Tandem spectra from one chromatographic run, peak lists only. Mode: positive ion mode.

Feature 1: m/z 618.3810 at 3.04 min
618.3824:100
88.1129:27
435.1843:5
435.1567:3
340.2424:3
531.2791:2
337.2438:1
119.0917:1
88.0752:1
119.0845:1

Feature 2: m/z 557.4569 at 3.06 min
557.4570:100
540.2590:24
374.1020:19
270.1149:10
225.0562:9
358.0774:6
371.2138:6
539.4509:5
223.0670:4
372.2248:4
279.0974:4
539.4362:3
522.4080:3
372.1199:3
160.0867:2
540.2314:2
497.2628:2
482.3782:2
59.0633:1
223.0491:1

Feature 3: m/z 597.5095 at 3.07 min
562.4887:100
579.4996:82
597.5100:47
580.5005:46
544.4867:35
561.4774:33
281.2493:27
579.4299:23
317.2628:14
561.4991:12
543.4854:11
263.2440:10
537.2806:10
391.3898:9
595.5459:8
321.2354:8
526.4782:8
59.0616:7
171.1075:6
263.2269:5
280.2386:4

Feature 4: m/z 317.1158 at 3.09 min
317.1127:100
281.2577:49
263.2350:30
245.2225:17
300.2117:9
83.0873:7
135.1235:6
282.2437:6
256.9660:6
256.9790:6
81.0702:5
161.1369:5
151.1156:4
300.2679:3
258.2539:3
59.0651:1

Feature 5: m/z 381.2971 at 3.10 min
381.2978:100
102.1282:28
103.1297:3
59.0603:2
103.1386:1

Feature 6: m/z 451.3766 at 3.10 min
451.3719:100
389.2582:19
434.1371:13
434.3665:7
59.0634:6
391.2711:3

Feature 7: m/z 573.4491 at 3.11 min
573.4515:100
161.1314:11
133.1049:8
175.1184:3
529.4692:2
119.0827:1
88.1092:1

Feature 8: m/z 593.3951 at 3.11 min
593.3867:100
558.4594:27
576.4615:22
363.1697:21
576.4897:12
251.0447:10
462.3582:9
475.2862:4
475.3099:4
307.1061:4
557.4728:3
419.2529:3
59.0633:3
339.2601:3
171.1050:2
279.2437:2
558.4810:2
540.4823:2
522.4434:2
419.2275:2
297.2464:2
280.2348:1
133.1040:1
279.2249:1
278.2281:1
162.1373:1

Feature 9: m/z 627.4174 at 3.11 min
219.1774:100
301.1503:29
434.3871:14
349.2256:13
165.0973:9

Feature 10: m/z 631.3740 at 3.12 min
631.3724:100
59.0653:6
455.3550:5
532.2855:4

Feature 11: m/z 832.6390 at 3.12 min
832.6406:100
554.2670:52
772.4981:40
553.2565:29
184.0726:27
814.5714:24
487.2122:12
815.3495:5
796.5410:5
698.4711:5
554.3073:5
554.2208:4
815.6055:3
313.3081:3
553.2260:3
488.2432:2

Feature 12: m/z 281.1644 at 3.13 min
151.0286:100
150.0262:85
149.0252:73
281.1656:23
207.0906:14
206.0921:8
207.1031:6
205.0896:4
122.0337:3
121.0262:3
123.0363:2

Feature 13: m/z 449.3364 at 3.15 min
449.3425:100
367.2807:89
389.2589:28
59.0631:24
104.9920:6
229.1042:4
315.2203:3
165.0307:3
243.0309:2

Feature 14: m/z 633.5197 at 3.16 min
633.5123:100
616.1678:28
59.0671:21
595.4132:17
573.2944:17
545.4506:12
631.4123:9
353.1991:7

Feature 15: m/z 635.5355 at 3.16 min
635.5270:100
329.2403:45
355.2174:30
59.0616:3

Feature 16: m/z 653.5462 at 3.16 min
636.2903:100
401.3015:60
636.3198:50
59.0636:38
309.1714:35
271.0384:16

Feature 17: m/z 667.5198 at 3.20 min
667.5143:100
607.4960:13
309.2110:13
323.2263:9
327.2137:2
383.2340:1
383.2556:1
341.2254:1
365.2292:1
383.2451:1

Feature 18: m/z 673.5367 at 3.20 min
329.2415:100
673.5329:88
367.2803:18
389.2583:5

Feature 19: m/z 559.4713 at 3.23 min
559.4691:100
541.4512:7
446.2281:4
443.3660:3
175.1463:2
305.2407:2
449.3553:2
111.1220:2
145.1014:2
523.4427:1
255.2102:1
243.0142:1

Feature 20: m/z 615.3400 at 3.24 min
615.3378:100
598.5175:67
580.5062:58
317.2710:30
282.2520:30
281.2443:23
318.2728:19
299.2574:18
580.4708:17
597.4999:13
319.2008:13
562.4824:11
263.2433:11
318.2957:10
556.1717:9
264.2450:8
111.1190:7
579.5000:6
299.2695:5
562.5108:4
245.2372:4
300.2621:3
263.2238:3
97.1032:3

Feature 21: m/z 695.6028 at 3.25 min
580.5435:100
351.3095:100
695.6003:41
635.4675:33
635.4178:9
329.2590:8
59.0653:8
355.2148:7
635.4463:2

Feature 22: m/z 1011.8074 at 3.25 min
1011.8187:100
667.5179:64
727.5563:8
653.5158:6
309.2094:5
727.5099:5
951.7083:4
951.6384:3
383.2375:2
951.7942:2
635.5048:2

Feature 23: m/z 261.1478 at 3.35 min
98.9745:100
160.0371:42
141.0034:40
159.0378:21
99.9782:17

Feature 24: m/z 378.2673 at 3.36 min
361.3304:100
100.1151:38
256.9594:22
311.0415:19
100.1095:9
89.0658:7

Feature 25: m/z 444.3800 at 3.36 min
444.3854:100
381.3801:22
59.0640:20
324.2176:13
384.2743:7

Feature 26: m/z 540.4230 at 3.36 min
523.3886:100
540.4262:84
523.4218:55
59.0650:28
461.4060:27
251.1955:25
372.9702:25
505.4166:21
253.1095:20
165.1006:16
235.2009:15
487.4587:14
193.0844:9
221.1353:5
211.0973:5
119.0852:3
85.1021:3

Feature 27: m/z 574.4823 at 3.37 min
279.1624:100
149.0226:67
205.0872:48
557.4681:25
296.2991:16
557.4415:11
515.3248:9
277.2227:9
515.3043:8
296.1877:6
556.4396:5
279.2343:4
369.3360:4
556.4779:3

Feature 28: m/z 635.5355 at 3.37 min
635.5337:100
59.0616:12
355.2297:10

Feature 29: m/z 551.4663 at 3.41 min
533.4696:100
515.4373:40
479.4177:39
497.4376:28
515.4630:12
533.4473:11

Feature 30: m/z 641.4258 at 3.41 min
219.1741:100
641.4261:60
624.4076:10
361.2363:3
301.1369:3
581.2585:2

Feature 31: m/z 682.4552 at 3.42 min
682.4503:100
637.3422:14
665.3556:10
531.2712:9
608.2609:7
59.0616:6
665.3303:5
133.0647:5
545.2500:3
119.0863:3
673.9859:2
59.0703:1
637.3828:1

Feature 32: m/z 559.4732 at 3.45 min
559.4730:100
177.1618:6
59.0651:2

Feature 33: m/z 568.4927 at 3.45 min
533.4615:100
551.4648:49
279.2350:27
497.4474:17
327.1969:15
487.4325:12
551.3392:10
497.4310:6
515.4579:3
120.0906:3
433.3712:3
415.3567:3

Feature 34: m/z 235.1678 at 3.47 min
235.1699:100
179.1053:15
97.9968:2

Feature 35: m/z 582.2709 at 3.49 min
565.2501:100
509.1961:25
223.0499:12
509.1722:9
279.1064:3

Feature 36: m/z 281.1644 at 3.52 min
151.0280:100
150.0262:80
149.0227:63
281.1649:30
207.0898:15
206.0914:9
205.0853:5
122.0340:4
121.0282:4
207.1017:4
123.0366:4

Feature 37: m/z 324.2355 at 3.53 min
324.2360:100
112.0750:18
146.0639:10
149.0249:8
279.1593:6
69.0709:3
205.0855:3
123.1155:2
307.1919:1
279.1691:1
109.1029:1
83.0898:1
264.2741:1
87.0454:1
263.9919:1
88.1124:1
186.0962:1
307.2550:1

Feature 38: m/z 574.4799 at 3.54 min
574.4743:100
557.4609:75
279.1588:75
149.0238:33
205.0866:26
277.2160:12
539.4426:11
279.2274:6
556.4445:5
296.1902:5
473.3727:5
521.4509:4
437.3350:3
302.2113:2
293.2588:2
296.2303:2
557.5155:2
521.4254:2

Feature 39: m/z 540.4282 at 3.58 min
523.4111:100
191.1028:21
253.1112:19
505.4198:16
403.3082:13
271.1238:12
165.0887:11
523.3339:10
251.2029:8
119.0886:8
235.0966:6
389.2528:5
149.0943:5
313.2686:4
389.2839:4
523.3638:3
505.4367:3
487.4403:3
163.1186:3
88.1133:3
120.0870:2
207.1083:2
193.0884:2

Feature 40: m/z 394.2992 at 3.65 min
394.2992:100
151.0276:20
150.0259:14
149.0235:12
152.0321:10
168.0401:7
167.0329:5
282.1680:4
169.0392:4
349.1840:3
195.1266:3
281.1628:2
170.1622:2
377.3228:2
279.1534:1
352.2828:1
59.0701:1
71.0891:1

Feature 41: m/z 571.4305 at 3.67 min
571.4308:100
562.9126:22
413.2700:21
511.3956:6
490.4633:5
177.1116:5
451.3342:4
133.0880:4
89.0599:3
518.4589:3
508.4888:3
293.2042:3
301.1435:2
295.2178:2
59.0658:2
219.1722:1
536.4661:1
509.1876:1
433.3398:1

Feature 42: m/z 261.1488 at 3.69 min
98.9737:100
159.0344:62
140.0011:58
99.9766:37
98.9813:37
158.9949:36
159.9958:31

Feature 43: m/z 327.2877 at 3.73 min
98.9846:100
250.9991:54
174.9891:52
327.2880:52
251.0471:43
152.0682:40
153.0654:33
309.2938:31
309.2799:28
123.1244:28
310.2159:19
309.2646:19
95.0880:14
310.3091:13
215.0233:11
59.0620:8
237.2294:6
128.9530:4

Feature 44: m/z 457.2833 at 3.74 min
401.2221:100
397.2797:70
289.0960:29
345.1636:24
345.1497:24
440.4097:22
401.2379:21
440.2779:16
401.2495:16
416.2827:11
337.2293:10
408.3596:5
59.0718:2

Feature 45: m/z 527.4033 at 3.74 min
527.3996:100
518.8896:16
467.3619:11
133.0870:6
177.1142:5

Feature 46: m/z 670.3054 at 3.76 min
653.2871:100
653.3749:18
597.2340:16
541.1457:12
653.2474:6
409.0679:3

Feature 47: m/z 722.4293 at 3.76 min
722.4255:100
88.1104:10
413.2687:9
705.4717:9
662.3483:7
662.3918:3
291.2329:2
179.1071:1

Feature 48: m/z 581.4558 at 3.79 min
581.4477:100
563.5081:7
303.1580:7
303.1414:4
528.4836:4
461.3403:3
301.1305:2
301.1428:1
59.0624:1

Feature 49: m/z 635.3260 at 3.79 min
635.3253:100
579.2939:12
579.2559:9
219.1842:5
279.1045:4
618.4202:4
579.2663:4
467.1260:4
523.2063:2

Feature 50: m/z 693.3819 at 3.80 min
693.3821:100
414.2729:40
415.2698:27
413.2621:11
301.1443:9
413.2755:8
302.1448:8
303.1510:6
633.1719:5
59.0634:3
303.1337:3
675.3858:3
633.4313:1
415.4011:1

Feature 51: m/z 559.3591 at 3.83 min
559.3655:100
559.4581:18
559.4829:16
559.2787:3
559.4235:3

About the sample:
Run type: pooled QC
Study: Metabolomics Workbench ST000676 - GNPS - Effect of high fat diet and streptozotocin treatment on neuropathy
